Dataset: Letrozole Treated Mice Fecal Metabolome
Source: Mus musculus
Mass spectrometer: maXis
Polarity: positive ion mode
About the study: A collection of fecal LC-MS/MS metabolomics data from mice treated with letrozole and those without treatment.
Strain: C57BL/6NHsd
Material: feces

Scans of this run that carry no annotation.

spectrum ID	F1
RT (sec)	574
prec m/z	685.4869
89.0548;20 97.0608;14 115.0713;49 117.0877;93 133.0814;24
151.0852;19 157.1178;54 159.1358;18 175.1283;100 176.1311;13
215.1441;18 221.1374;17 233.1705;89 234.1792;16 273.1990;20
283.1765;15 291.2106;37 313.2716;17 365.1393;14 372.2382;16
377.2134;13 385.2437;14 433.2746;18 447.2975;23 505.3235;22
509.3024;14 563.3773;18 679.4705;20

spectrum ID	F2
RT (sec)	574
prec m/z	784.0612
99.0755;29 115.0704;38 117.0878;76 157.0992;16 157.1201;42
158.1259;15 175.1306;100 186.1202;51 215.1503;17 233.1722;82
234.1738;17 244.1633;22 273.1884;19 291.2116;32 313.1955;16
331.2391;22 349.2520;15 389.2539;34 407.3015;22 447.2943;35
465.3473;16 505.3399;46 563.3837;36 621.4177;31 679.4612;23
680.4634;18 737.5013;21 784.0579;28

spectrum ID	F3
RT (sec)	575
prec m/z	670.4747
115.0702;36 117.0882;52 157.1160;28 159.1376;11 173.1116;11
175.1294;100 177.1104;36 191.1211;11 197.1106;11 232.1297;11
233.1722;43 237.1344;12 264.1883;14 291.2161;22 337.1021;19
355.2310;11 358.2360;12 361.2232;19 375.2327;13 399.2586;12
405.7668;13 491.3205;11 493.3056;13 537.3421;12 550.3541;11
648.4407;11 651.4292;14 667.4177;14

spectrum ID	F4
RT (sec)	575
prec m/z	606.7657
89.0541;36 99.0795;28 117.0859;82 133.0844;33 155.0853;31
157.1201;49 175.1284;100 196.1369;36 215.1600;42 233.1731;63
235.1542;38 251.1800;28 313.1999;38 331.2033;30 337.1001;88
365.1338;47 389.2446;70 410.2510;34 425.3260;33 427.2926;29
447.2924;59 449.2742;45 505.3381;54 506.3340;44 555.8556;34
563.3655;57 564.3777;36 603.4108;28

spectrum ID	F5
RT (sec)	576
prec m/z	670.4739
89.0535;13 101.0906;10 115.0719;45 117.0865;56 118.0874;14
157.1186;65 175.1305;100 176.1325;13 186.1188;14 233.1700;66
244.1642;12 246.1611;11 256.1595;11 290.8669;11 291.2144;17
327.1987;11 349.1816;11 349.2551;13 377.2163;11 389.2376;11
429.2784;13 449.2873;10 465.2580;10 516.3686;11 544.3667;11
621.4037;10 622.4059;10 639.3839;10

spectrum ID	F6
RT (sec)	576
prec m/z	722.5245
81.0693;14 115.0720;45 116.0748;17 117.0878;100 133.0824;14
157.1152;30 175.1317;99 176.1372;22 186.1231;15 206.1338;14
215.1537;25 231.1579;14 233.1703;79 291.2145;25 292.2265;17
302.2061;20 331.2151;14 337.1062;20 438.2936;18 447.2859;44
456.8264;17 505.3282;15 559.5188;14 563.3822;18 621.4156;25
659.5002;12 674.5112;19 679.4662;18

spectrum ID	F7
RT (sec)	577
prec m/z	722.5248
115.0729;20 117.0869;100 133.0836;19 137.1021;22 157.1174;39
159.1337;21 175.1301;77 176.1354;20 186.1237;23 215.1400;15
233.1709;68 234.1763;31 244.1658;24 251.1841;19 273.1838;18
291.2154;32 331.2163;16 389.2515;15 407.3012;15 425.3044;13
447.2921;34 448.2899;18 503.3241;13 505.3410;23 563.3775;19
564.3841;18 621.4205;34 679.4608;20

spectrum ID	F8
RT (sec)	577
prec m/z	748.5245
87.0400;18 97.0604;21 115.0699;61 117.0873;89 118.0965;16
133.0819;28 157.1185;66 159.1364;29 173.0951;18 175.1285;100
176.1324;26 195.1522;14 205.1394;15 215.1612;36 233.1720;61
291.2110;40 327.1993;19 337.1081;18 338.1013;18 349.2538;31
371.2347;15 530.3845;15 565.3704;14 695.4621;15 709.4083;14
711.4445;21 739.4945;14 748.5244;15

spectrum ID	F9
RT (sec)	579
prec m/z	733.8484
115.0735;17 117.0867;63 133.0827;14 151.0851;18 157.1196;61
158.1197;13 173.1150;11 175.1305;100 176.1330;17 177.1122;19
186.1200;15 197.1110;15 211.1223;11 233.1743;83 234.1761;14
244.1689;11 273.2018;11 291.2104;30 337.1019;20 349.2569;17
371.2256;16 407.2996;18 407.7733;11 421.2274;13 432.2705;13
563.3856;13 592.3993;11 679.4500;20

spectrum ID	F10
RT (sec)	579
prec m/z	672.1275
115.0712;21 117.0879;100 117.1134;13 133.0856;18 157.1208;33
166.0862;14 175.1296;74 176.1335;15 186.1182;14 233.1742;63
234.1756;15 235.1538;13 244.1650;14 291.2164;14 293.2090;15
327.1936;13 337.1017;20 367.2304;15 385.2463;16 389.2533;18
407.2914;14 418.2610;14 447.2870;15 491.3117;15 505.3372;30
523.3004;17 561.3727;14 621.4094;22

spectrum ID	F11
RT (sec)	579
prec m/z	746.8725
115.0701;37 117.0865;44 133.0807;26 157.1165;33 175.1318;100
216.9183;11 221.1328;11 233.1756;58 269.8675;11 291.2153;27
293.1871;13 311.2087;14 337.1042;13 369.2480;11 383.2358;11
405.2504;17 407.3022;14 447.2927;10 461.2680;12 491.3103;11
498.3078;11 505.3324;20 522.7294;10 523.3008;10 576.3858;11
579.3646;10 632.4274;16 734.5276;10

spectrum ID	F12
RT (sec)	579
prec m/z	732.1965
99.0702;10 115.0724;43 117.0881;100 118.0902;13 133.0842;19
157.1194;27 161.1153;9 175.1327;48 195.1216;12 215.1618;20
233.1729;53 239.1462;9 243.1580;11 291.2142;14 297.1902;9
313.2010;10 337.1000;12 338.1112;9 349.2502;10 351.2369;11
365.2532;9 371.2253;10 429.2715;11 505.3389;9 648.4521;9
679.4600;11 709.4727;14 727.4354;10

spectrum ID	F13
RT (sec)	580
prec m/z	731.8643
99.0767;23 101.0913;20 115.0719;39 117.0887;63 133.0826;26
157.1197;44 175.1305;100 177.1073;12 184.0682;12 214.1388;12
215.1581;17 233.1727;72 234.1778;23 239.1457;13 255.1539;15
291.2132;32 327.2002;15 337.1028;35 338.1070;29 349.2603;20
365.1364;16 371.2151;13 399.2499;11 447.2987;11 513.3445;11
546.3846;13 549.3596;11 651.4247;14

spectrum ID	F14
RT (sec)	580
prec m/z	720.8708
99.0749;14 115.0734;37 117.0888;61 133.0821;21 157.1215;27
175.1296;70 206.1365;13 215.1596;17 233.1712;100 244.1629;15
263.1821;11 273.2087;12 291.2162;41 331.2424;12 337.1035;15
389.2744;11 435.2635;11 447.2928;22 487.3203;14 495.3201;12
505.3429;24 506.3475;11 563.3796;23 565.3536;12 621.4142;17
622.4233;13 657.4799;12 679.4642;14

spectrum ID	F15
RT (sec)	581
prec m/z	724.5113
99.0768;6 115.0707;6 117.0881;18 133.0867;4 157.1193;17
175.1294;30 186.1205;4 215.1386;7 215.1618;4 233.1712;17
244.1685;4 291.2150;12 302.2038;6 331.2124;3 337.1033;100
338.1089;9 438.2832;4 447.2939;8 448.2941;5 467.3019;5
487.3279;4 505.3347;8 563.3756;17 621.4224;7 622.4141;6
679.4643;5 722.4726;8 722.8127;4

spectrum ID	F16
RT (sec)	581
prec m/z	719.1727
115.0694;19 117.0875;70 133.0790;15 157.1208;51 175.1301;93
177.1128;16 186.1205;15 215.1564;31 221.1316;10 233.1742;100
251.1864;16 291.2130;40 292.2173;21 349.2551;18 362.2552;11
367.2679;15 389.2469;12 425.3182;14 447.2920;15 448.2971;10
505.3337;31 521.3235;12 558.4178;11 563.3787;13 599.4312;12
621.4114;10 679.4648;11 717.4838;12

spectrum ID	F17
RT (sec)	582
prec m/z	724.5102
115.0719;5 117.0874;12 157.0964;3 157.1156;3 175.1313;12
177.1137;3 186.1189;2 233.1736;13 244.1627;3 291.2208;4
302.2006;3 331.2183;3 337.1023;100 338.1094;10 349.2599;3
380.2450;4 389.2555;7 413.2631;4 438.2910;3 447.2927;5
485.3378;3 505.3331;5 561.3564;2 564.3730;2 621.4188;6
679.4543;5 722.4749;3 724.5056;2

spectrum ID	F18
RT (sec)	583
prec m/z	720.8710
99.0761;24 108.0835;15 115.0727;38 117.0868;57 118.0907;12
133.0831;13 157.1193;47 166.1273;13 175.1304;100 176.1329;20
197.1191;18 233.1718;62 234.1777;21 291.2136;23 331.2248;13
337.1024;14 349.2513;20 380.2408;18 389.2536;22 407.3018;22
447.2908;44 496.3473;12 505.3364;18 563.3743;20 621.4101;27
667.4291;13 679.4624;25 680.4622;17

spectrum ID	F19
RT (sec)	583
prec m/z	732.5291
99.0740;19 115.0719;40 117.0856;79 133.0816;25 137.1058;17
157.1192;32 173.1123;15 175.1295;99 193.1392;13 215.1651;18
221.1357;18 233.1709;100 244.1660;13 283.1695;14 291.2124;18
337.1046;44 338.1046;26 349.2614;34 419.2570;17 447.2885;19
448.2940;19 469.2961;13 505.3273;27 540.3038;14 621.4095;23
651.4279;13 655.3792;23 723.4742;18

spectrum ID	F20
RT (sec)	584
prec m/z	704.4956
99.0687;3 115.0728;5 117.0857;18 133.0843;7 157.1184;14
161.1161;3 163.0708;3 175.1299;25 177.1096;8 186.1249;6
194.1107;3 230.1469;3 233.1702;8 253.1852;3 291.2169;3
313.1995;3 337.0997;11 349.2479;4 361.2192;7 365.1343;100
365.2559;4 366.1393;17 395.2641;3 419.2524;4 463.2932;3
493.3099;4 537.3199;3 623.3957;3

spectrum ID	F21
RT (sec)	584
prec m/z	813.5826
87.0396;16 108.0813;15 115.0737;24 117.0867;46 157.1173;54
158.1250;16 159.1372;11 175.1299;100 177.1134;16 186.1190;16
215.1510;18 233.1706;63 283.1745;12 291.2130;47 349.2592;14
360.2453;11 371.2345;17 389.2537;18 407.3025;12 447.2903;12
465.3417;12 505.3325;13 563.3649;21 609.3754;11 674.5014;24
737.5250;17 811.0932;14 813.5752;29

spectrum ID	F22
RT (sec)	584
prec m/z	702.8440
115.0710;11 117.0863;31 118.0884;10 133.0807;15 157.1169;24
163.0731;8 175.1282;49 177.1076;7 180.1028;7 186.1168;8
215.1659;14 233.1709;33 291.2136;18 308.2415;6 311.1992;7
314.2095;8 323.2049;7 337.1017;11 365.1346;100 381.2380;8
447.2921;7 451.2515;7 477.3203;7 516.3389;6 551.3505;8
565.3520;7 679.4648;9 695.4586;8

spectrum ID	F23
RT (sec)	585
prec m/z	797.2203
87.0377;10 99.0751;37 101.0899;17 115.0727;30 117.0873;44
133.0800;10 137.1037;10 145.0831;11 147.0993;10 157.1179;46
175.1303;100 176.1360;12 197.1114;19 215.1612;10 233.1722;46
234.1852;12 249.1709;9 250.1893;9 265.1598;9 291.2104;13
327.2010;11 333.1844;11 407.2930;10 446.2971;14 447.2977;10
523.3768;10 558.4189;9 637.4005;10

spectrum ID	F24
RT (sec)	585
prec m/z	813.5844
99.0747;20 115.0734;29 117.0883;63 157.1199;30 158.0878;15
159.1372;22 175.1311;100 176.1351;21 184.0699;20 186.1182;47
215.1549;34 233.1702;65 244.1654;17 262.1916;20 273.1830;28
291.2140;46 302.6995;16 331.7266;17 389.2570;29 447.2956;22
505.3356;42 559.4210;15 563.3730;35 621.4155;29 679.4476;21
732.5368;15 811.0936;23 813.5959;32

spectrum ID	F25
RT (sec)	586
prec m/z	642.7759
115.0726;36 117.0867;52 118.0894;25 133.0856;22 157.1186;16
175.1297;100 177.1115;26 186.1246;18 197.1126;18 215.1602;23
219.1597;17 231.1560;18 233.1736;31 337.1020;20 374.2315;14
377.2095;31 380.2415;19 389.2489;25 433.2806;16 435.2545;18
447.2944;34 493.3015;15 505.3284;34 551.3401;23 563.3707;20
607.4005;15 609.3791;26 621.4016;25

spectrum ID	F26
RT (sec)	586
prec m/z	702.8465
99.0782;18 115.0677;22 117.0870;71 133.0815;45 157.1182;59
159.1337;20 175.1287;80 176.1321;12 191.1217;12 215.1578;10
226.9425;11 233.1743;42 239.1451;15 291.2098;27 337.1023;30
349.2573;15 365.1355;100 366.1312;11 371.2311;14 386.2747;10
405.2453;12 446.2699;10 447.2911;16 449.2736;12 535.3423;11
635.4020;11 639.4307;10 651.4201;15

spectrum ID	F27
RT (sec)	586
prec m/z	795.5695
117.0862;77 133.0780;16 157.1056;13 158.1241;10 159.1330;14
175.1298;49 176.1304;15 195.1184;22 206.1430;16 233.1711;100
234.1771;18 235.1567;11 250.2045;12 291.2170;19 292.2256;12
327.1975;14 329.8892;11 337.0999;14 349.2549;18 365.2526;12
407.2943;11 481.2523;15 483.3465;14 490.3083;13 505.3396;12
523.3925;12 565.3521;12 576.3925;19

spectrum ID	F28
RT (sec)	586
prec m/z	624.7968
108.0851;17 117.0872;57 133.0841;20 147.1022;12 157.1171;30
175.1286;100 176.1339;22 177.1082;13 191.1249;14 195.1166;20
215.1604;25 233.1743;52 234.1870;16 235.1526;12 249.1675;12
273.1770;13 349.1819;12 407.2971;19 409.2581;12 425.3094;13
438.2891;15 447.2989;35 449.2658;28 505.3345;27 507.3167;17
535.3572;12 563.3830;23 622.4181;15

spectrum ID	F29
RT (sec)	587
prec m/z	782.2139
115.0723;28 117.0865;100 137.0980;11 157.1188;81 175.1287;63
180.0993;13 186.1228;16 195.1144;12 215.1593;27 233.1716;80
234.1737;25 250.2039;12 251.1881;15 273.1834;13 291.2179;30
331.2451;16 337.0969;10 349.2662;20 389.2456;13 407.2971;11
447.2884;21 455.3092;11 466.3792;12 505.3365;17 521.3458;11
616.4626;10 679.4672;15 780.5677;12

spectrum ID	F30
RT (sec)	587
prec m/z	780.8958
99.0749;26 115.0710;26 117.0880;62 133.0831;31 157.1187;98
158.1212;17 159.1333;20 175.1313;100 231.1599;16 233.1732;80
244.1666;19 291.2124;41 349.1801;13 349.2566;27 351.2379;13
363.1946;15 367.2319;15 389.2538;26 438.8108;16 446.2756;13
447.2894;15 493.2980;12 621.4153;28 679.4629;12 680.4754;15
706.4968;13 737.5132;17 777.5247;12

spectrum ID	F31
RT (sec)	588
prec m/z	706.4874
99.0753;3 115.0722;2 117.0888;14 151.0827;2 157.1210;7
159.1344;3 175.1294;9 233.1716;10 291.2177;4 327.2016;2
341.2135;2 349.2575;3 365.1347;100 366.1401;19 367.1392;3
368.1410;2 389.2560;3 405.2496;2 447.2923;3 505.3231;3
509.3001;3 549.3497;2 567.3355;2 607.4145;2 679.4525;4
695.4570;4

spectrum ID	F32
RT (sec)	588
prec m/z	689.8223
87.0380;14 99.0745;16 115.0724;17 117.0868;85 133.0844;13
151.0833;12 157.1173;47 159.1332;21 175.1295;55 176.1316;10
177.1103;27 215.1627;16 233.1429;13 233.1724;60 234.1702;14
239.2370;17 259.1664;11 291.2159;24 313.2722;100 314.2713;10
331.2425;12 336.2169;10 361.2224;10 389.2495;16 477.2923;13
603.4094;11 665.4521;12 679.4568;19

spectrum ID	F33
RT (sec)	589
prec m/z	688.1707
99.0791;17 109.0984;20 115.0726;22 117.0875;100 157.1185;65
166.1232;23 175.1301;99 176.1315;12 215.1626;21 221.1380;17
233.1687;37 239.2328;22 263.1858;12 291.2159;35 313.2714;84
314.2786;25 331.2775;30 332.2826;13 337.0951;12 349.2721;22
379.2694;13 438.2680;12 447.2921;17 477.2956;13 505.3266;12
581.3539;12 621.4116;21 681.4368;12

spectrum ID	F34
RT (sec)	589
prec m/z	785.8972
99.0741;33 117.0862;58 133.0814;17 157.1192;49 159.1344;27
175.1288;100 177.1068;21 191.1212;16 221.1372;15 233.1719;90
244.1581;16 291.2134;32 333.1903;18 337.1051;27 349.2606;20
361.2265;14 407.2976;16 436.2811;15 447.3013;22 448.2885;15
505.3124;19 574.4225;14 695.4574;15 709.4904;18 737.5077;19
767.5145;16 782.8754;15 783.8651;30

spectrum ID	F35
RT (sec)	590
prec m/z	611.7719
99.0769;17 115.0732;15 117.0872;100 118.0943;16 133.0806;18
175.1293;68 215.1637;17 233.1705;85 279.2262;20 293.2448;18
337.1022;43 347.2019;15 388.2384;18 389.2476;33 425.3033;20
446.2944;24 447.2885;33 448.2903;15 463.2826;36 477.3029;21
491.3473;17 505.3353;37 506.3205;17 521.3282;31 549.3692;17
579.3647;21 580.3922;15 609.4951;27

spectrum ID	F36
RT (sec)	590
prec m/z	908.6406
99.0760;37 115.0727;22 117.0897;14 133.0809;15 157.1172;37
159.1371;14 175.1319;38 176.1298;18 215.1425;13 217.1815;13
233.1719;26 278.7047;16 281.1813;13 291.2159;17 328.7435;15
337.1003;13 349.2527;13 367.2652;13 383.2628;22 407.2868;12
424.3067;13 571.9077;14 637.4138;12 905.6668;25 906.1655;28
906.6032;12 906.6715;15 908.6374;100

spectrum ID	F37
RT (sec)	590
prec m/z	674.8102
99.0763;4 115.0716;6 117.0863;15 118.0918;3 133.0818;5
149.0575;5 157.1198;6 158.1217;3 163.0727;4 175.1294;17
177.1016;3 215.1572;5 233.1748;11 234.1759;4 277.2012;3
291.2151;10 337.1032;100 338.1053;14 365.1319;88 366.1356;4
389.2516;6 391.2251;4 405.2451;5 407.2939;4 447.2815;3
449.2806;3 507.3156;4 549.3458;3

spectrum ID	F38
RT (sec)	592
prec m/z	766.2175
99.0765;30 115.0712;70 117.0878;71 133.0825;27 151.0929;16
157.1175;100 158.1228;20 159.1337;37 175.1284;91 177.1096;26
226.9507;30 233.1706;80 244.1576;23 250.2004;17 291.2128;52
292.2152;18 337.1031;30 349.2555;28 365.1395;21 371.2234;19
389.2503;17 407.3003;19 426.2741;16 429.2635;16 501.3476;17
534.3428;16 565.3643;23 763.5596;16

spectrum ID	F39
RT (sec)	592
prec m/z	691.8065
115.0700;45 117.0863;100 133.0811;26 157.1181;27 159.1310;20
175.1295;80 176.1299;19 187.1104;17 215.1624;19 221.1366;21
233.1700;70 240.2390;18 291.2105;33 313.2707;56 327.2027;28
331.2787;23 337.1063;25 349.1801;24 407.2245;21 447.2914;62
505.3313;26 523.3029;18 561.3727;23 563.3726;35 564.3802;27
581.3417;29 621.4127;23 665.4526;20

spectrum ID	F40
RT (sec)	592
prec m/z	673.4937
99.0767;13 103.0699;12 115.0704;19 117.0874;48 133.0831;32
157.1186;36 175.1301;73 177.1115;27 215.1640;13 226.9470;13
233.1726;83 291.2135;19 337.1037;100 338.1040;15 349.2540;13
363.1943;13 365.1313;22 367.2714;14 371.2394;12 416.2794;14
429.2735;13 433.2677;12 505.3312;15 537.3243;23 563.3799;18
607.4075;13 621.4109;14 648.4559;14

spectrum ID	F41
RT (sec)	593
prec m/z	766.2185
87.0419;20 99.0755;50 101.0881;20 115.0739;34 117.0873;78
118.0910;13 133.0824;37 157.1207;53 175.1289;100 176.1333;28
177.1122;21 195.1457;16 215.1604;35 231.1527;14 233.1716;98
273.1852;15 289.1874;16 291.2113;40 327.1996;20 337.0946;13
407.2977;22 593.3851;14 618.4308;13 620.4171;18 623.3802;14
667.4247;17 695.4462;23 740.5092;14

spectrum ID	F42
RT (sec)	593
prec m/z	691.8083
99.0737;21 117.0858;100 133.0830;25 157.1201;31 175.1285;65
197.1106;15 219.1594;15 233.1709;65 244.1640;15 253.1494;19
291.2155;31 313.2693;43 327.1985;17 331.2305;16 337.1002;20
349.1779;27 365.1333;15 389.2491;21 407.2215;17 435.2529;15
447.2987;45 476.2924;17 505.3286;24 563.3815;30 581.3522;25
621.4240;31 653.4028;17 679.4599;22

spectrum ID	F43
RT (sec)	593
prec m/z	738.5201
99.0753;33 101.0921;12 108.0816;21 115.0727;22 117.0874;100
133.0803;14 157.1177;36 175.1312;86 186.1248;17 197.1176;12
206.1401;12 215.1564;28 233.1717;55 234.1730;18 239.1538;12
291.2138;16 296.1954;13 317.1890;16 327.1974;13 337.1018;22
349.2559;13 448.3196;16 460.2977;14 538.8559;13 563.3680;12
621.4209;26 665.4165;13 678.4478;16

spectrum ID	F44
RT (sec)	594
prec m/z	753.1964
87.0382;21 99.0762;34 115.0709;36 117.0868;79 133.0816;27
157.1182;52 159.1385;18 166.1263;9 172.1078;10 175.1295;100
177.1074;18 194.1235;9 195.1157;8 197.1136;8 215.1566;12
233.1715;94 263.1844;9 291.2146;33 337.0980;12 341.2204;14
349.2538;16 365.1330;10 371.2157;13 429.3033;8 458.3340;9
463.2651;10 465.3377;9 493.3152;9

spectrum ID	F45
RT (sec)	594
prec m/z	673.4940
89.0570;14 99.0757;22 108.0810;16 115.0722;35 117.0866;69
157.1198;47 173.0935;12 175.1294;69 176.1368;17 177.1128;15
179.1087;15 202.1174;16 233.1714;100 291.2135;35 305.1577;22
337.1003;47 342.2157;12 349.2540;15 365.1314;14 389.2516;21
407.2975;15 421.2451;16 447.2943;12 505.3279;23 532.3751;12
537.3220;16 607.3938;17 621.4126;13

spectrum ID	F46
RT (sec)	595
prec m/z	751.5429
87.0385;23 99.0719;16 101.0917;12 115.0730;28 117.0870;52
133.0792;19 157.1202;57 159.1342;18 175.1295;100 177.1144;17
194.1192;14 215.1410;17 217.1750;15 233.1689;44 234.1733;11
273.1819;10 284.1827;9 291.2156;17 309.2226;10 327.2060;17
365.1297;10 397.2680;11 407.2975;13 435.2544;10 592.3981;11
593.3875;11 692.4745;14 695.4437;13

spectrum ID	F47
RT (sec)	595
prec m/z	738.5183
87.0379;18 108.0809;15 115.0704;29 117.0864;81 157.1209;44
159.1383;18 175.1294;100 176.1328;22 233.1732;88 234.1750;10
255.1453;13 263.1884;10 264.1820;19 267.1906;14 291.2139;39
331.2381;13 349.2558;12 405.2474;12 449.2671;12 469.2827;15
518.3452;10 523.3086;13 532.3704;11 535.3530;11 555.3630;11
563.3767;15 579.3843;12 670.9491;13

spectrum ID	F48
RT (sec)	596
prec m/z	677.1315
115.0698;2 117.0866;7 157.1193;3 175.1295;5 233.1717;6
291.2139;3 337.1020;50 338.1055;5 365.1337;100 366.1368;15
447.2947;3

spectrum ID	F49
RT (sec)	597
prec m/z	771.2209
99.0754;29 115.0722;34 117.0875;100 133.0807;15 157.1176;54
159.1354;24 175.1299;86 176.1323;23 187.1207;16 192.1562;12
215.1598;29 233.1719;45 245.1616;12 273.1864;14 283.1635;18
291.2128;41 309.2184;13 337.1034;25 350.2601;16 365.1425;14
375.2418;15 389.2623;13 535.3448;11 593.8635;13 621.4169;14
679.4567;16 718.5124;11 737.5054;12

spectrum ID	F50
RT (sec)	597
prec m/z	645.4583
115.0696;29 117.0864;42 157.1153;20 159.1344;16 175.1292;100
177.1129;15 186.1195;20 215.1579;29 233.1713;27 237.1574;16
288.1882;14 313.1971;14 337.1043;44 361.2201;14 365.1339;17
377.2479;21 391.2320;20 410.2542;18 419.2710;14 447.2904;26
477.3062;17 511.3347;13 550.3670;15 593.3766;14 622.4142;17
637.4046;28 642.6724;14 642.9426;22

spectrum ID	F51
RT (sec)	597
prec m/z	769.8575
99.0750;14 101.0907;12 115.0732;21 117.0876;100 133.0811;15
137.1057;11 157.1194;39 175.1288;79 215.1570;16 218.9219;12
233.1730;42 291.2151;31 337.1033;21 338.1065;11 366.2279;12
426.2958;11 447.2928;16 448.2912;11 465.3433;16 474.3036;11
477.3061;17 549.3823;12 563.3829;14 679.4702;11 709.4761;10
737.5006;18 767.5128;13 769.8547;17
